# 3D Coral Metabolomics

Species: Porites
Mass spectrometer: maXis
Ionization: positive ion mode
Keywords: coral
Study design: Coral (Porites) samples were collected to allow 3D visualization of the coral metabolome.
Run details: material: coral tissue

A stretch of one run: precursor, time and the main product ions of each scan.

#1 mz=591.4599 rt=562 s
155.104 (17)  200.867 (15)  233.023 (17)  297.180 (17)  455.252 (20)  458.402 (15)  477.950 (15)  569.120 (16)  589.452 (19)  591.462 (100)

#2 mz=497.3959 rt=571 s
123.036 (9)  159.078 (8)  159.121 (18)  215.174 (12)  237.095 (11)  243.200 (9)  249.155 (11)  443.085 (9)  457.312 (9)  497.398 (100)

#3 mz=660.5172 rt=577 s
112.087 (17)  170.888 (17)  212.100 (16)  303.235 (18)  485.358 (20)  628.491 (21)  629.488 (17)  630.519 (20)  657.248 (17)  660.517 (100)

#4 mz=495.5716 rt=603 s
129.066 (21)  151.087 (24)  184.890 (20)  242.287 (20)  287.152 (22)  299.142 (20)  339.164 (20)  435.204 (26)  437.321 (21)  495.569 (100)

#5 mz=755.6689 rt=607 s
256.822 (52)  314.778 (30)  428.698 (30)  430.703 (45)  432.698 (100)  434.690 (66)  486.660 (54)  488.651 (62)  490.658 (66)  546.614 (28)

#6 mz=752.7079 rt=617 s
254.822 (26)  256.815 (26)  372.737 (32)  374.735 (42)  428.698 (47)  430.699 (90)  432.691 (100)  434.692 (42)  487.691 (33)  488.654 (51)

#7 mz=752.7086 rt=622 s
372.736 (36)  374.733 (29)  376.728 (27)  428.696 (45)  428.754 (22)  430.693 (89)  432.696 (100)  434.695 (28)  483.699 (24)  488.652 (52)

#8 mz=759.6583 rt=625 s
256.818 (27)  374.738 (37)  430.694 (52)  432.688 (26)  434.692 (29)  488.652 (62)  490.650 (100)  546.607 (46)  548.614 (57)  550.599 (32)

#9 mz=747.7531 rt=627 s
370.742 (70)  371.257 (45)  372.736 (100)  374.735 (71)  376.730 (57)  425.741 (80)  427.734 (68)  428.699 (61)  430.697 (96)  432.696 (49)

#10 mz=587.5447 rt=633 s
148.023 (5)  198.860 (5)  234.983 (6)  286.962 (5)  349.190 (5)  351.214 (6)  456.855 (5)  471.273 (5)  570.710 (5)  587.543 (100)

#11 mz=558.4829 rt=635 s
102.071 (5)  149.087 (6)  182.973 (5)  196.858 (8)  253.063 (5)  315.244 (5)  421.274 (5)  442.728 (5)  541.477 (7)  558.483 (100)

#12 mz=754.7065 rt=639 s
254.825 (29)  372.738 (24)  374.731 (27)  428.702 (25)  430.699 (58)  432.696 (71)  434.691 (66)  486.660 (41)  488.656 (100)  490.656 (55)

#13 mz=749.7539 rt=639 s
369.783 (21)  370.740 (25)  372.742 (50)  374.737 (74)  425.745 (25)  427.739 (48)  428.699 (31)  430.698 (100)  432.695 (57)  481.702 (25)

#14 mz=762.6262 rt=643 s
254.834 (23)  490.653 (44)  492.651 (50)  544.617 (21)  546.612 (73)  548.613 (100)  550.609 (81)  602.567 (33)  604.582 (52)  606.571 (28)

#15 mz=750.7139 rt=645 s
256.821 (24)  372.736 (57)  374.738 (33)  376.732 (29)  428.700 (38)  430.700 (100)  432.693 (66)  483.703 (27)  486.659 (46)  488.653 (26)

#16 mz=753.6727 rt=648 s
254.824 (29)  256.821 (45)  374.737 (40)  428.703 (35)  430.699 (66)  432.692 (100)  434.688 (41)  486.656 (29)  488.658 (42)  490.652 (58)

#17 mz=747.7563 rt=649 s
369.781 (35)  370.742 (41)  371.772 (44)  372.737 (99)  374.734 (74)  425.739 (40)  427.737 (52)  428.698 (72)  430.694 (100)  485.694 (29)

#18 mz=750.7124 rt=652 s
80.945 (28)  372.739 (30)  374.734 (46)  376.728 (33)  427.733 (37)  428.698 (42)  430.697 (90)  432.696 (100)  434.689 (37)  486.663 (49)

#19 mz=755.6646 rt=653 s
254.821 (42)  374.731 (34)  430.694 (56)  432.690 (91)  434.687 (100)  486.658 (55)  488.656 (96)  490.651 (79)  492.653 (73)  544.611 (40)

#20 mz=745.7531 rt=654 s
316.770 (33)  367.781 (34)  369.776 (42)  370.741 (37)  371.775 (33)  372.735 (100)  374.732 (60)  425.738 (38)  428.699 (39)  430.699 (38)

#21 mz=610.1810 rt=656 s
149.044 (29)  167.054 (21)  221.084 (24)  239.094 (38)  285.006 (78)  299.061 (56)  301.055 (23)  355.068 (100)  356.068 (44)  357.064 (42)

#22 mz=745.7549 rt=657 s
314.778 (29)  367.780 (28)  369.775 (36)  370.739 (66)  372.735 (100)  374.732 (50)  424.776 (31)  425.742 (54)  428.699 (42)  430.698 (54)

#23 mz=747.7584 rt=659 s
369.781 (39)  370.744 (29)  372.742 (100)  374.734 (66)  376.734 (42)  425.741 (60)  427.741 (63)  428.703 (81)  430.697 (63)  432.691 (51)

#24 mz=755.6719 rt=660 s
256.821 (18)  376.737 (17)  428.702 (22)  430.699 (35)  432.695 (73)  434.693 (41)  485.696 (21)  486.658 (30)  488.658 (100)  490.655 (53)

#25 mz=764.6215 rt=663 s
254.824 (33)  370.736 (47)  372.737 (45)  428.697 (39)  432.694 (75)  488.660 (36)  490.653 (57)  546.612 (69)  548.615 (100)  550.612 (72)

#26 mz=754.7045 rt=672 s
258.815 (33)  372.737 (36)  374.731 (33)  428.701 (42)  430.693 (37)  432.692 (83)  434.687 (83)  485.696 (38)  486.653 (67)  488.653 (100)

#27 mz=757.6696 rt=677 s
198.863 (27)  374.731 (28)  430.696 (23)  432.694 (49)  434.691 (30)  486.656 (21)  488.658 (100)  490.650 (59)  546.614 (36)  548.607 (22)

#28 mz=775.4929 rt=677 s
256.818 (41)  258.818 (46)  372.737 (66)  374.736 (57)  430.693 (100)  432.696 (66)  434.685 (44)  488.657 (45)  550.606 (45)  552.603 (37)

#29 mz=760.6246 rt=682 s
256.822 (35)  430.703 (34)  432.694 (50)  486.654 (46)  488.659 (39)  490.652 (64)  544.623 (35)  546.615 (86)  548.610 (100)  550.609 (32)

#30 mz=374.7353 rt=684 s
123.079 (22)  179.140 (100)  193.156 (30)  196.863 (29)  198.861 (23)  201.168 (23)  256.819 (29)  321.245 (57)  359.285 (24)  373.219 (37)
